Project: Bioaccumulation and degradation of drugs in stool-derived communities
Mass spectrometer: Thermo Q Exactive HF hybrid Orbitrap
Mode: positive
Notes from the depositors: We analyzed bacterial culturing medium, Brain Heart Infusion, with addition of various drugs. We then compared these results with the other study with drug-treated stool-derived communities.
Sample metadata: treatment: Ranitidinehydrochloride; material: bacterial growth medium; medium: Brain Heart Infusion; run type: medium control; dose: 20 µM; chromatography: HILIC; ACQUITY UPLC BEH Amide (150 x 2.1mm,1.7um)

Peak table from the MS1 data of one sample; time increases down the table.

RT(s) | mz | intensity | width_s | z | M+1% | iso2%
175 | 279.1978 | 4.3e5 | 3 | - | - | -
175 | 222.6446 | 4.2e5 | 4 | - | - | -
175 | 762.4147 | 3.6e5 | 2 | - | - | -
175 | 144.1020 | 3.4e5 | 7 | - | - | -
176 | 276.1192 | 4.8e6 | 3 | 1 | 12 | -
176 | 143.1054 | 3.5e6 | 2 | - | - | -
176 | 375.2238 | 3.3e6 | 7 | 1 | 21 | -
176 | 136.5896 | 3.1e6 | 2 | - | - | -
176 | 285.2035 | 2.6e6 | 2 | - | - | -
176 | 381.7109 | 1.1e6 | 3 | - | - | -
176 | 361.2083 | 1.0e6 | 2 | - | - | -
176 | 313.1746 | 1.0e6 | 2 | - | - | -
176 | 436.2405 | 8.6e5 | 2 | - | - | -
176 | 435.1724 | 7.2e5 | 3 | - | - | -
176 | 380.2029 | 6.9e5 | 2 | - | - | -
176 | 347.1563 | 5.7e5 | 6 | - | - | -
176 | 389.1668 | 5.4e5 | 3 | - | - | -
176 | 277.6560 | 5.3e5 | 2 | - | - | -
176 | 666.6625 | 5.0e5 | 2 | 3 | 118 | -
176 | 143.6075 | 4.6e5 | 3 | - | - | -
176 | 476.1991 | 3.7e6 | 2 | 1 | 17 | -
176 | 446.2610 | 3.6e6 | 2 | - | - | -
176 | 364.0654 | 3.4e6 | 2 | - | - | -
176 | 234.1085 | 3.2e6 | 4 | 1 | 11 | -
176 | 589.3094 | 1.5e6 | 2 | 2 | 51 | -
176 | 695.6731 | 1.2e6 | 3 | 3 | 116 | -
176 | 361.2197 | 1.2e6 | 2 | - | - | -
176 | 95.0607 | 1.0e6 | 2 | - | - | -
176 | 404.2505 | 9.4e5 | 4 | - | - | -
176 | 93.0451 | 9.3e5 | 2 | - | - | -
176 | 83.0608 | 9.3e5 | 2 | - | - | -
176 | 290.2075 | 7.8e5 | 4 | - | - | -
176 | 249.1577 | 7.0e5 | 2 | - | - | -
176 | 395.2035 | 5.0e5 | 2 | - | - | -
176 | 195.1233 | 4.9e5 | 2 | - | - | -
176 | 392.7191 | 4.8e5 | 2 | - | - | -
176 | 445.2773 | 4.5e5 | 4 | - | - | -
176 | 597.8082 | 3.8e5 | 4 | - | - | -
176 | 460.2516 | 3.7e5 | 4 | - | - | -
176 | 327.0083 | 3.7e5 | 4 | - | - | -
176 | 157.0743 | 2.9e6 | 2 | - | - | -
176 | 257.1974 | 1.8e6 | 2 | - | - | -
176 | 400.2305 | 1.7e6 | 2 | - | - | -
176 | 675.2835 | 1.5e6 | 2 | - | - | -
176 | 260.1718 | 1.5e6 | 2 | - | - | -
176 | 414.2464 | 1.2e6 | 3 | - | - | -
176 | 193.0819 | 1.2e6 | 2 | - | - | -
176 | 221.0769 | 1.1e6 | 2 | - | - | -
176 | 261.1194 | 1.0e6 | 2 | - | - | -
176 | 251.1917 | 8.8e5 | 2 | - | - | -
176 | 427.2303 | 8.0e5 | 2 | - | - | -
176 | 213.1347 | 6.2e5 | 5 | - | - | -
176 | 265.2388 | 5.9e5 | 5 | - | - | -
176 | 533.2931 | 5.8e5 | 3 | - | - | -
176 | 440.2385 | 5.6e5 | 2 | - | - | -
177 | 336.1402 | 1.5e6 | 3 | - | - | -
177 | 675.3302 | 1.4e6 | 2 | - | - | -
177 | 315.2028 | 1.1e6 | 3 | - | - | -
177 | 174.4715 | 1.1e6 | 2 | - | - | -
177 | 175.7699 | 1.1e6 | 3 | - | - | -
177 | 408.2344 | 1.1e6 | 3 | - | - | -
177 | 181.1566 | 1.0e6 | 2 | - | - | -
177 | 574.8062 | 6.6e5 | 2 | 2 | 61 | -
177 | 158.0925 | 3.0e6 | 2 | - | - | -
177 | 457.2771 | 2.4e6 | 2 | - | - | -
177 | 252.1344 | 1.1e6 | 2 | - | - | -
177 | 174.1350 | 1.1e6 | 2 | - | - | -
177 | 582.3015 | 9.5e5 | 4 | 2 | 91 | -
177 | 438.7362 | 8.2e5 | 3 | - | - | -
177 | 388.2306 | 7.0e5 | 5 | - | - | -
177 | 275.1791 | 6.5e5 | 3 | - | - | -
177 | 329.1932 | 5.5e5 | 3 | - | - | -
178 | 372.2244 | 2.8e6 | 2 | - | - | -
178 | 101.1077 | 1.1e6 | 2 | - | - | -
178 | 669.3522 | 1.1e6 | 2 | 2 | 99 | -
178 | 322.7082 | 1.0e6 | 4 | - | - | -
178 | 102.0917 | 7.1e5 | 2 | - | - | -
178 | 335.1561 | 6.2e5 | 2 | - | - | -
178 | 490.2146 | 3.5e6 | 2 | - | - | -
178 | 257.2336 | 3.4e6 | 3 | 1 | 18 | -
178 | 293.2184 | 3.1e6 | 2 | - | - | -
178 | 138.1366 | 3.0e6 | 2 | - | - | -
178 | 577.2467 | 2.4e6 | 2 | - | - | -
178 | 263.0874 | 2.4e6 | 3 | - | - | -
178 | 317.1932 | 2.1e6 | 2 | - | - | -
178 | 360.2242 | 2.0e6 | 3 | - | - | -
178 | 191.0663 | 1.3e6 | 2 | - | - | -
178 | 313.1869 | 1.2e6 | 2 | - | - | -
178 | 147.6139 | 1.2e6 | 2 | - | - | -
178 | 146.6143 | 1.1e6 | 2 | - | - | -
178 | 112.0872 | 1.1e6 | 4 | - | - | -
178 | 92.1314 | 1.0e6 | 2 | - | - | -
178 | 315.7132 | 8.9e5 | 3 | - | - | -
178 | 431.2615 | 8.8e5 | 2 | - | - | -
178 | 301.1872 | 7.3e5 | 2 | - | - | -
178 | 131.0835 | 6.2e5 | 2 | - | - | -
178 | 476.2718 | 6.0e5 | 6 | - | - | -
178 | 258.1870 | 5.4e5 | 4 | - | - | -
178 | 220.0929 | 5.4e5 | 3 | - | - | -
178 | 111.0920 | 3.8e5 | 3 | - | - | -
178 | 430.2413 | 3.6e6 | 2 | 1 | 20 | -
178 | 247.6580 | 3.0e6 | 3 | - | - | -
178 | 396.2370 | 2.7e6 | 2 | 2 | 61 | -
178 | 112.0759 | 1.2e6 | 2 | - | - | -
178 | 611.3045 | 1.2e6 | 3 | - | - | -
178 | 411.2174 | 7.5e5 | 2 | - | - | -
178 | 572.3401 | 5.9e5 | 3 | - | - | -
178 | 113.0712 | 3.7e5 | 5 | - | - | -
179 | 289.1872 | 2.7e6 | 2 | - | - | -
179 | 494.3088 | 2.1e6 | 3 | 1 | 41 | -
179 | 231.6228 | 1.3e6 | 2 | - | - | -
179 | 533.2746 | 1.2e6 | 2 | - | - | -
179 | 61.5384 | 4.6e5 | 2 | - | - | -
179 | 475.2883 | 4.5e5 | 7 | - | - | -
179 | 257.1246 | 2.2e6 | 4 | - | - | -
179 | 391.2013 | 2.2e6 | 2 | - | - | -
179 | 285.1196 | 1.5e6 | 3 | - | - | -
179 | 657.3288 | 1.5e6 | 2 | 2 | 85 | -
179 | 70.0657 | 1.5e6 | 5 | - | - | -
179 | 257.1792 | 1.4e6 | 2 | - | - | -
179 | 260.0533 | 1.2e6 | 2 | - | - | -
179 | 347.2041 | 1.1e6 | 3 | - | - | -
179 | 390.2351 | 8.3e5 | 2 | - | - | -
179 | 219.1472 | 7.7e5 | 2 | - | - | -
179 | 439.5897 | 7.2e5 | 2 | - | - | -
179 | 493.1782 | 7.2e5 | 3 | - | - | -
179 | 477.7517 | 6.4e5 | 2 | - | - | -
179 | 517.2736 | 6.4e5 | 4 | - | - | -
179 | 353.1751 | 4.9e5 | 2 | - | - | -
179 | 239.6480 | 4.3e5 | 2 | - | - | -
179 | 367.8688 | 4.0e5 | 2 | - | - | -
179 | 416.2504 | 3.8e5 | 2 | - | - | -
179 | 530.7942 | 3.7e5 | 2 | - | - | -
179 | 99.0920 | 3.4e5 | 3 | - | - | -
180 | 321.1406 | 3.5e6 | 2 | 1 | 16 | -
180 | 319.1978 | 2.4e6 | 3 | - | - | -
180 | 391.1461 | 2.0e6 | 2 | - | - | -
180 | 222.6558 | 1.7e6 | 4 | - | - | -
180 | 219.1341 | 1.5e6 | 2 | - | - | -
180 | 522.7646 | 1.4e6 | 2 | - | - | -
180 | 314.1464 | 1.0e6 | 2 | - | - | -
180 | 447.2567 | 9.6e5 | 4 | - | - | -
180 | 558.3249 | 8.4e5 | 2 | - | - | -
180 | 534.2524 | 7.3e5 | 2 | - | - | -
180 | 249.0719 | 7.1e5 | 2 | - | - | -
180 | 402.2346 | 6.3e5 | 4 | - | - | -
180 | 267.1565 | 6.2e5 | 2 | - | - | -
180 | 64.0327 | 6.1e5 | 2 | - | - | -
180 | 587.2929 | 5.4e5 | 2 | - | - | -
180 | 461.2718 | 5.2e5 | 2 | - | - | -
180 | 120.6074 | 5.1e5 | 2 | - | - | -
180 | 437.2467 | 4.8e5 | 2 | - | - | -
180 | 549.2463 | 4.6e5 | 2 | - | - | -
180 | 474.2564 | 4.4e5 | 2 | - | - | -
180 | 344.7214 | 3.6e5 | 2 | - | - | -
180 | 331.1977 | 3.4e5 | 2 | - | - | -
180 | 347.1929 | 3.3e6 | 2 | 1 | 18 | -
180 | 213.0983 | 2.8e6 | 4 | - | - | -
180 | 319.1615 | 1.9e6 | 3 | - | - | -
180 | 375.1989 | 1.8e6 | 2 | - | - | -
180 | 318.1299 | 1.6e6 | 3 | - | - | -
180 | 416.2257 | 1.3e6 | 2 | - | - | -
180 | 473.2724 | 1.2e6 | 2 | - | - | -
180 | 416.2982 | 1.2e6 | 4 | 1 | 25 | -
180 | 221.0770 | 1.0e6 | 2 | - | - | -
180 | 578.7965 | 8.0e5 | 3 | - | - | -
180 | 233.1246 | 6.4e5 | 4 | - | - | -
180 | 225.6449 | 6.2e5 | 3 | - | - | -
180 | 695.8433 | 5.9e5 | 2 | - | - | -
180 | 291.1742 | 5.8e5 | 2 | - | - | -
180 | 418.2294 | 5.2e5 | 4 | - | - | -
180 | 588.2929 | 4.9e5 | 2 | - | - | -
180 | 208.6527 | 3.1e6 | 4 | 2 | 20 | -
180 | 266.1789 | 3.0e6 | 2 | 2 | 27 | -
180 | 333.1884 | 1.9e6 | 3 | - | - | -
180 | 251.1665 | 1.9e6 | 3 | 2 | 19 | -
180 | 294.1482 | 1.6e6 | 2 | - | - | -
180 | 489.2673 | 1.0e6 | 2 | 1 | 22 | -
180 | 662.3187 | 9.8e5 | 2 | 2 | 132 | -
180 | 226.0823 | 6.0e5 | 3 | - | - | -
180 | 429.2462 | 6.0e5 | 2 | - | - | -
180 | 349.2080 | 6.0e5 | 2 | - | - | -
180 | 322.1545 | 5.6e5 | 2 | - | - | -
180 | 376.1462 | 5.5e5 | 2 | - | - | -
180 | 406.1574 | 5.4e5 | 2 | - | - | -
180 | 80.0500 | 5.0e5 | 6 | - | - | -
180 | 301.2056 | 3.6e5 | 3 | - | - | -
180 | 342.1409 | 3.6e5 | 3 | - | - | -
181 | 270.1199 | 2.6e6 | 2 | 1 | 12 | -
181 | 649.8199 | 2.1e6 | 2 | 2 | 64 | -
181 | 388.2920 | 1.8e6 | 4 | 1 | 15 | -
181 | 361.1831 | 1.6e6 | 3 | - | - | -
181 | 194.6497 | 1.6e6 | 4 | 2 | 19 | -
181 | 346.2088 | 1.2e6 | 4 | - | - | -
181 | 163.1079 | 1.0e6 | 2 | - | - | -
181 | 523.7534 | 1.0e6 | 3 | 2 | 66 | -
181 | 230.1682 | 9.1e5 | 2 | - | - | -
181 | 409.7347 | 8.5e5 | 2 | - | - | -
181 | 244.1715 | 8.4e5 | 2 | - | - | -
181 | 374.2148 | 7.7e5 | 3 | - | - | -
181 | 237.1759 | 7.7e5 | 2 | - | - | -
181 | 279.6773 | 5.7e5 | 3 | - | - | -
181 | 445.3138 | 4.9e5 | 4 | - | - | -
181 | 287.2444 | 4.9e5 | 4 | - | - | -
181 | 405.2101 | 4.8e5 | 2 | - | - | -
181 | 323.2002 | 4.8e5 | 2 | - | - | -
181 | 459.2566 | 4.5e5 | 3 | - | - | -
181 | 294.6895 | 4.4e5 | 2 | - | - | -
181 | 459.3293 | 4.1e5 | 3 | - | - | -
181 | 418.2051 | 3.8e5 | 4 | - | - | -
181 | 405.7455 | 3.6e5 | 2 | - | - | -
181 | 377.1306 | 4.2e6 | 3 | 1 | 12 | -
181 | 338.5130 | 1.9e6 | 3 | 3 | 63 | -
181 | 467.7411 | 1.6e6 | 2 | 2 | 35 | -
181 | 215.6480 | 1.2e6 | 3 | - | - | -
181 | 277.1508 | 1.2e6 | 3 | - | - | -
181 | 377.2032 | 1.1e6 | 2 | - | - | -
181 | 237.1635 | 8.6e5 | 4 | - | - | -
181 | 654.3582 | 8.3e5 | 3 | 1 | 41 | -
181 | 414.2169 | 8.1e5 | 3 | 2 | 43 | -
181 | 360.1989 | 7.6e5 | 4 | - | - | -
181 | 473.3450 | 7.4e5 | 3 | - | - | -
181 | 244.1242 | 7.3e5 | 2 | - | - | -
181 | 287.6728 | 5.9e5 | 2 | - | - | -
181 | 287.1772 | 5.8e5 | 2 | 2 | 51 | -
181 | 258.6790 | 5.7e5 | 3 | - | - | -
181 | 448.2395 | 4.8e5 | 3 | - | - | -
181 | 525.3151 | 4.7e5 | 3 | - | - | -
181 | 803.3779 | 4.7e5 | 2 | - | - | -
181 | 315.6879 | 4.2e5 | 3 | - | - | -
181 | 256.6449 | 4.1e5 | 4 | - | - | -
181 | 434.2367 | 4.1e5 | 2 | - | - | -
181 | 487.2425 | 3.8e5 | 2 | - | - | -
182 | 397.2561 | 4.5e6 | 3 | 1 | 17 | -
182 | 387.7127 | 2.3e6 | 3 | - | - | -
182 | 199.1316 | 2.0e6 | 3 | 2 | 17 | -
182 | 271.1039 | 1.3e6 | 3 | - | - | -
182 | 205.1185 | 1.3e6 | 3 | - | - | -
182 | 404.2273 | 1.3e6 | 3 | 2 | 38 | -
182 | 551.2313 | 1.0e6 | 3 | - | - | -
182 | 526.7729 | 8.9e5 | 3 | 2 | 47 | -
182 | 383.2405 | 7.3e5 | 4 | - | - | -
182 | 618.3097 | 7.1e5 | 3 | - | - | -
182 | 363.1989 | 5.2e5 | 3 | - | - | -
182 | 321.2086 | 4.4e5 | 3 | - | - | -
182 | 489.2249 | 4.1e5 | 3 | - | - | -
182 | 369.7349 | 4.0e5 | 2 | - | - | -
182 | 390.2102 | 3.9e5 | 3 | - | - | -
182 | 238.1552 | 3.9e5 | 3 | - | - | -
182 | 373.6828 | 3.4e5 | 2 | - | - | -
182 | 591.2941 | 4.2e6 | 2 | 2 | 60 | -
182 | 290.1460 | 3.6e6 | 2 | - | - | -
182 | 289.1620 | 3.5e6 | 2 | 1 | 12 | 26
182 | 201.6449 | 1.8e6 | 3 | - | - | -
182 | 325.1477 | 1.4e6 | 2 | 2 | 30 | -
182 | 295.1503 | 1.4e6 | 4 | 1 | 15 | -
182 | 374.2764 | 1.3e6 | 3 | - | - | -
182 | 335.1927 | 1.3e6 | 2 | 1 | 16 | 13
182 | 213.2075 | 1.1e6 | 4 | - | - | -
182 | 376.2193 | 1.1e6 | 4 | - | - | -
182 | 332.1931 | 1.0e6 | 3 | - | - | -
182 | 187.6418 | 8.9e5 | 3 | - | - | -
182 | 273.1738 | 8.6e5 | 3 | - | - | -
182 | 402.2824 | 6.8e5 | 3 | - | - | -
182 | 307.2054 | 5.8e5 | 2 | - | - | -
182 | 489.1151 | 5.7e5 | 2 | - | - | -
182 | 272.6822 | 5.6e5 | 3 | - | - | -
182 | 298.6853 | 4.5e5 | 2 | - | - | -
182 | 294.6766 | 4.1e5 | 3 | - | - | -
182 | 434.2235 | 3.9e5 | 2 | - | - | -
182 | 280.6732 | 3.4e5 | 4 | - | - | -
182 | 286.6849 | 3.4e5 | 3 | - | - | -
182 | 404.2141 | 3.7e6 | 3 | 1 | 18 | -
182 | 517.3348 | 3.0e6 | 3 | 1 | 24 | -
182 | 518.2654 | 2.1e6 | 3 | 2 | 56 | -
182 | 146.1653 | 1.9e6 | 3 | - | - | -
182 | 362.2035 | 1.8e6 | 3 | 1 | 11 | -
182 | 266.1661 | 1.5e6 | 3 | 2 | 25 | -
182 | 363.1877 | 1.2e6 | 3 | 1 | 20 | -
182 | 380.2031 | 1.1e6 | 4 | 1 | 23 | -
182 | 432.2205 | 8.3e5 | 3 | - | - | -
182 | 252.1692 | 8.2e5 | 3 | 2 | 21 | -
182 | 252.1628 | 7.6e5 | 3 | - | - | -
182 | 391.1939 | 6.7e5 | 2 | - | - | -
182 | 319.1726 | 5.5e5 | 4 | - | - | -
182 | 366.2125 | 4.9e5 | 3 | - | - | -
182 | 292.1634 | 4.6e5 | 3 | - | - | -
182 | 309.6948 | 4.6e5 | 2 | - | - | -
182 | 512.2474 | 4.1e5 | 2 | - | - | -
182 | 427.7097 | 4.1e5 | 3 | 2 | 52 | -
183 | 238.1657 | 6.8e5 | 3 | - | - | -
183 | 391.1822 | 6.8e5 | 3 | - | - | -
183 | 623.2156 | 5.1e5 | 2 | - | - | -
183 | 410.2137 | 4.9e5 | 3 | - | - | -
183 | 251.6713 | 4.9e5 | 2 | - | - | -
183 | 476.7109 | 4.3e5 | 2 | - | - | -
183 | 265.6744 | 4.2e5 | 5 | - | - | -
183 | 388.7129 | 4.1e5 | 3 | - | - | -
183 | 433.2406 | 3.7e5 | 2 | - | - | -
183 | 533.9492 | 3.5e5 | 3 | - | - | -
183 | 266.6764 | 3.5e5 | 2 | - | - | -
183 | 475.3243 | 3.3e5 | 3 | - | - | -
183 | 349.1722 | 2.0e6 | 2 | 1 | 15 | -
183 | 390.1985 | 1.6e6 | 2 | - | - | -
183 | 173.1342 | 1.0e6 | 2 | 1 | 12 | -
183 | 377.1667 | 6.1e5 | 2 | - | - | -
183 | 551.1951 | 5.3e5 | 3 | - | - | -
183 | 515.2640 | 5.2e5 | 2 | 2 | 48 | -
183 | 518.2462 | 4.5e5 | 2 | - | - | -
183 | 250.1590 | 4.3e5 | 1 | - | - | -
183 | 401.2632 | 4.0e5 | 2 | 2 | 52 | -
183 | 291.1555 | 3.8e5 | 4 | - | - | -
184 | 491.7885 | 1.7e6 | 3 | 2 | 65 | -
184 | 259.6273 | 1.2e6 | 3 | 2 | 25 | -
184 | 401.8954 | 5.8e5 | 2 | 3 | 72 | -
184 | 300.1976 | 5.2e5 | 3 | - | - | -
184 | 631.3683 | 3.5e5 | 4 | 1 | 39 | -
184 | 328.1943 | 8.4e5 | 3 | 3 | 40 | -
184 | 420.7148 | 7.4e5 | 3 | 2 | 39 | -
184 | 200.6371 | 6.4e5 | 3 | - | - | -
184 | 587.3102 | 5.3e5 | 2 | 2 | 84 | -
184 | 156.5927 | 4.8e5 | 3 | - | - | -
184 | 373.1779 | 4.1e5 | 2 | - | - | -
184 | 301.6849 | 3.6e5 | 5 | - | - | -
185 | 142.5897 | 7.2e5 | 3 | - | - | -
185 | 484.7806 | 3.9e5 | 3 | 2 | 61 | -
185 | 151.0354 | 1.3e6 | 3 | 1 | 10 | 14
185 | 380.2172 | 9.1e5 | 3 | 2 | 38 | -
185 | 201.6324 | 4.5e5 | 3 | - | - | -
185 | 187.6293 | 7.2e5 | 3 | - | - | -
185 | 216.6321 | 5.2e5 | 3 | - | - | -
185 | 261.0372 | 5.0e5 | 2 | - | - | -
185 | 173.6263 | 4.1e5 | 3 | - | - | -
185 | 202.6346 | 3.8e5 | 3 | - | - | -
186 | 352.1177 | 9.0e5 | 2 | - | - | -
186 | 152.1107 | 8.0e5 | 3 | 2 | 17 | -
186 | 346.2452 | 6.2e5 | 3 | 1 | 15 | -
186 | 477.7726 | 5.9e5 | 3 | - | - | -
186 | 143.5975 | 4.3e5 | 3 | - | - | -
186 | 303.2142 | 2.5e6 | 3 | 1 | 12 | -
186 | 166.1138 | 1.4e6 | 3 | 2 | 12 | -
186 | 312.1781 | 4.9e5 | 6 | - | - | -
186 | 376.2558 | 3.9e5 | 3 | - | - | -
187 | 275.2081 | 3.7e6 | 3 | 1 | 11 | -
187 | 266.6583 | 1.4e6 | 3 | 2 | 18 | -
187 | 412.2307 | 5.5e5 | 3 | - | - | -
187 | 332.2297 | 3.5e5 | 3 | - | - | -
187 | 230.1434 | 3.5e5 | 3 | - | - | -
187 | 532.3095 | 5.4e5 | 3 | 1 | 24 | -
187 | 362.2402 | 4.3e5 | 3 | - | - | -
188 | 357.6936 | 7.5e5 | 4 | 2 | 45 | -
188 | 118.0654 | 1.6e6 | 16 | - | - | -
188 | 380.2352 | 6.0e5 | 3 | 2 | 53 | -
189 | 322.1749 | 5.7e5 | 5 | 2 | 28 | -
189 | 284.4845 | 3.8e5 | 3 | 3 | 61 | -
189 | 426.2230 | 1.6e6 | 3 | 2 | 36 | -
190 | 260.8054 | 4.6e5 | 4 | 3 | 36 | -
190 | 308.2180 | 3.5e5 | 10 | - | - | -
190 | 390.7045 | 2.0e6 | 4 | 2 | 46 | -
190 | 118.0654 | 1.8e6 | 3 | - | - | -
191 | 90.0554 | 3.7e6 | 6 | - | - | -
193 | 118.0654 | 2.0e6 | 2 | - | - | -
195 | 113.9639 | 3.9e5 | 34 | - | - | -
196 | 114.0916 | 1.1e6 | 13 | - | - | -
196 | 203.2231 | 5.2e5 | 9 | - | - | -
196 | 129.1388 | 4.7e5 | 15 | - | - | -
196 | 214.0775 | 3.9e5 | 18 | - | - | -
197 | 125.9864 | 1.0e6 | 13 | - | - | -
197 | 81.0175 | 8.2e5 | 13 | - | - | -
197 | 167.0128 | 8.2e5 | 14 | - | - | -
197 | 89.0601 | 4.8e5 | 14 | - | - | -
198 | 114.0916 | 1.2e6 | 2 | - | - | -
198 | 100.0760 | 1.1e6 | 10 | - | - | -
198 | 214.0802 | 3.4e5 | 4 | - | - | -
199 | 74.0969 | 1.7e6 | 21 | - | - | -
200 | 60.0449 | 1.4e6 | 5 | - | - | -
200 | 61.0402 | 8.4e5 | 13 | - | - | -
200 | 214.1015 | 4.5e5 | 6 | - | - | -
200 | 214.1007 | 3.7e5 | 9 | - | - | -
200 | 81.0174 | 8.8e5 | 5 | - | - | -
200 | 95.0495 | 6.6e5 | 17 | - | - | -
202 | 90.0553 | 4.3e6 | 14 | - | - | -
202 | 72.0813 | 2.2e6 | 12 | - | - | -
202 | 100.0760 | 1.2e6 | 5 | - | - | -
202 | 242.9826 | 4.2e5 | 20 | - | - | -
202 | 126.0551 | 4.0e5 | 14 | - | - | -
204 | 118.0654 | 2.3e6 | 11 | - | - | -
204 | 214.1002 | 3.7e5 | 7 | - | - | -
204 | 114.0916 | 1.3e6 | 6 | - | - | -
204 | 107.0706 | 9.8e5 | 20 | - | - | -
204 | 86.0604 | 9.6e5 | 5 | 1 | 8 | -
206 | 215.0162 | 3.5e5 | 23 | - | - | -
208 | 100.0760 | 1.3e6 | 6 | - | - | -
208 | 114.0916 | 1.2e6 | 10 | - | - | -
209 | 95.0495 | 4.8e5 | 7 | - | - | -
209 | 118.0653 | 2.4e6 | 5 | - | - | -
210 | 60.0450 | 1.5e6 | 5 | - | - | -
211 | 60.0450 | 1.4e6 | 1 | - | - | -
211 | 61.0402 | 1.2e6 | 8 | - | - | -
212 | 61.0402 | 1.2e6 | 2 | - | - | -
